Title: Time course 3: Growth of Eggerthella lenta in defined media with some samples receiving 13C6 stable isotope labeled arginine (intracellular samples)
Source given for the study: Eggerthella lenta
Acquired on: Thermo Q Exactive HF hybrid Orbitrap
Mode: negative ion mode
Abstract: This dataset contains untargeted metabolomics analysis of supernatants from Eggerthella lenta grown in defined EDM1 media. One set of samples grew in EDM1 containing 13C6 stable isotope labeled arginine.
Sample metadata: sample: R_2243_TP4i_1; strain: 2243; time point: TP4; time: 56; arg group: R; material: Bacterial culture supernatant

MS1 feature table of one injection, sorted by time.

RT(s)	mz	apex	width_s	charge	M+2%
244	447.135	2.9e4	15	1	-
245	231.994	1.3e4	18	-	-
245	100.961	2.2e4	16	-	-
246	142.982	2.1e4	8	-	-
246	141.990	1.2e4	6	-	-
247	238.858	2.4e4	34	-	-
247	214.824	1.9e4	7	-	-
247	112.982	1.4e4	11	-	-
247	210.867	1.4e4	51	-	-
248	305.216	1.5e4	9	-	-
249	91.019	5.3e4	4	-	-
249	113.007	4.3e4	3	-	-
249	236.930	2.8e4	70	-	-
249	212.130	2.4e4	23	-	-
249	187.908	2.2e4	35	-	-
249	112.991	2.0e4	5	-	-
249	240.855	1.7e4	15	-	-
249	146.970	1.5e4	15	-	-
249	197.963	6.2e4	23	-	-
249	164.093	1.9e4	8	-	-
250	285.909	4.2e4	204	-	-
250	329.191	3.0e4	23	-	-
250	277.184	2.4e4	13	-	-
250	187.815	2.3e4	14	-	-
250	320.074	2.2e4	6	-	-
250	291.200	1.9e4	19	-	-
251	303.084	1.6e4	6	-	-
251	237.931	1.5e4	65	-	-
251	182.811	1.4e4	9	-	-
251	303.766	1.3e4	8	-	-
252	145.062	1.5e5	6	-	-
252	102.056	1.2e5	4	-	-
252	208.058	1.8e4	5	-	-
252	241.758	1.6e4	7	-	-
252	228.994	1.4e4	11	-	-
252	235.806	6.3e4	9	-	-
252	204.792	5.1e4	9	-	-
252	290.992	1.6e4	6	-	-
253	224.763	3.5e4	7	-	-
254	231.811	1.9e5	8	1	-
254	178.815	1.7e5	10	-	-
254	258.830	1.2e5	8	-	-
254	180.813	7.3e4	11	-	-
254	80.917	7.2e4	9	-	-
254	78.919	6.9e4	9	-	-
254	222.765	4.6e4	8	-	-
254	301.769	2.8e4	9	-	-
254	277.758	2.4e4	6	-	-
254	212.016	1.8e4	14	-	-
254	91.000	1.7e4	5	-	-
254	115.004	1.6e4	12	-	-
254	216.819	1.3e4	38	-	-
255	260.828	1.1e5	8	-	-
255	176.817	1.0e5	11	-	-
255	206.789	6.8e4	9	-	-
255	297.147	5.1e4	7	-	-
255	305.013	4.4e4	16	-	-
255	208.787	3.9e4	9	-	-
255	220.767	2.1e4	6	-	-
255	299.772	1.7e4	8	-	-
255	236.005	1.5e4	10	-	-
255	126.031	1.4e4	189	-	-
255	229.815	1.4e4	8	-	-
255	251.060	1.4e4	31	-	-
256	254.016	1.3e5	14	1	-
256	226.997	3.5e4	10	-	-
256	173.009	1.3e4	12	-	-
257	112.981	1.5e4	4	-	-
260	90.988	5.8e4	7	-	-
260	61.979	4.5e4	7	-	-
260	228.055	3.5e4	7	-	-
260	214.821	3.0e4	15	-	-
260	168.034	2.2e4	10	-	-
260	187.813	2.2e4	11	-	-
260	190.888	1.9e4	4	-	-
260	231.866	1.3e4	19	-	-
261	165.019	1.7e4	29	-	-
261	130.051	9.5e4	43	-	-
261	447.135	5.9e4	6	-	-
261	241.966	1.8e4	34	-	-
261	112.981	1.6e4	10	-	-
262	146.971	2.3e4	20	-	-
262	194.082	1.9e4	14	-	-
263	190.976	2.9e4	8	-	-
263	294.897	1.7e4	44	-	-
263	189.908	1.5e4	16	-	-
263	231.870	1.3e4	10	-	-
264	190.882	2.4e4	6	-	-
264	212.063	1.3e4	16	-	-
264	214.936	3.0e4	24	-	-
264	354.032	1.8e4	32	-	-
265	348.859	2.1e4	37	-	-
266	91.006	3.7e4	3	-	-
266	185.926	1.9e4	23	-	-
267	91.008	1.7e4	8	-	-
268	219.919	3.3e4	19	-	-
268	243.932	1.7e4	23	-	-
268	200.039	1.7e4	10	-	-
268	190.938	1.3e4	27	-	-
269	140.986	5.8e4	5	-	-
269	165.023	3.9e4	39	-	-
269	190.939	1.8e4	17	-	-
269	187.871	1.3e4	10	-	-
270	90.988	5.5e4	13	-	-
270	267.874	2.8e4	56	-	-
270	189.810	1.4e4	48	-	-
270	245.895	1.2e5	73	-	-
270	239.904	1.2e5	54	-	-
270	170.884	7.2e4	76	-	-
270	202.929	4.5e4	37	-	-
270	103.920	4.3e4	42	-	-
270	207.931	3.9e4	88	-	-
270	247.892	2.4e4	55	-	-
270	148.939	2.1e4	28	-	-
270	157.872	1.3e4	30	-	-
273	112.964	3.4e4	16	-	-
273	212.019	2.1e4	31	-	-
273	187.813	2.1e4	10	-	-
273	214.892	1.7e4	7	-	-
274	171.066	1.3e5	7	1	-
274	195.906	1.2e5	48	-	-
274	146.924	1.2e5	70	-	-
274	215.881	7.5e4	63	-	-
274	174.088	3.6e4	47	-	-
274	155.874	2.3e4	28	-	-
274	187.889	1.6e4	35	-	-
274	277.877	1.4e4	23	-	-
274	127.076	1.4e4	8	-	-
274	227.895	1.3e4	5	-	-
275	265.877	8.6e4	63	-	-
275	213.884	6.5e4	69	-	-
275	326.037	3.0e4	63	-	-
275	192.900	2.8e4	31	-	-
275	161.885	2.4e4	47	-	-
275	100.953	2.1e4	57	-	-
275	219.930	1.8e4	46	-	-
275	60.475	1.6e4	41	-	-
275	210.884	1.3e4	25	-	-
275	217.878	2.6e4	59	-	-
275	222.914	2.1e4	50	-	-
275	104.928	1.8e4	17	-	-
276	184.890	1.7e4	36	-	-
276	138.020	1.4e4	56	-	-
277	298.078	5.6e4	5	-	-
277	190.889	2.7e4	39	-	-
277	182.919	2.3e4	41	-	-
277	89.926	1.4e4	56	-	-
278	235.082	1.4e5	5	1	-
278	124.891	2.8e4	67	-	-
278	893.586	1.9e4	6	1	-
278	108.936	1.8e4	16	-	-
279	240.902	1.2e5	45	-	-
279	140.986	5.7e4	9	-	-
279	207.078	3.8e4	7	-	-
279	188.888	1.9e4	25	-	-
279	100.905	1.4e4	14	-	-
279	186.888	1.3e4	22	-	-
280	292.896	8.8e4	39	-	-
280	226.909	6.3e4	60	-	-
280	61.979	4.8e4	22	-	-
280	112.964	3.4e4	5	-	-
280	190.880	3.2e4	52	-	-
280	213.917	2.9e4	37	-	-
280	146.906	2.3e4	19	-	-
280	263.920	2.1e4	49	-	-
280	166.892	2.1e4	34	-	-
280	199.028	2.0e4	7	-	-
280	190.920	1.7e4	6	-	-
280	241.831	1.7e4	12	-	-
280	141.002	1.5e4	23	-	-
281	212.885	1.6e5	78	-	-
281	186.898	9.1e4	66	-	-
281	122.894	7.2e4	82	-	-
281	159.887	4.0e4	53	-	-
281	98.907	3.9e4	136	-	-
281	185.013	3.5e4	7	-	-
281	188.895	3.1e4	57	-	-
281	131.083	1.8e4	37	-	-
281	209.067	1.4e4	5	-	-
281	149.913	1.3e4	49	-	-
282	244.897	1.5e4	34	-	-
282	151.007	1.2e4	5	-	-
284	91.020	5.7e4	26	-	-
284	61.997	4.8e4	8	-	-
284	190.978	3.4e4	30	-	-
284	214.940	3.3e4	30	-	-
284	241.970	1.5e4	17	-	-
284	338.859	4.0e4	62	-	-
284	146.972	2.9e4	31	-	-
287	191.928	3.5e4	80	-	-
287	190.939	1.9e4	13	-	-
287	102.934	1.5e4	44	-	-
287	116.072	1.3e5	99	1	-
287	279.039	8.9e4	5	-	-
287	135.011	7.5e4	42	-	-
287	159.078	2.9e4	5	-	-
287	228.905	2.8e4	53	-	-
287	112.964	2.7e4	19	-	-
287	183.898	2.3e4	64	-	-
287	340.855	1.4e4	15	-	-
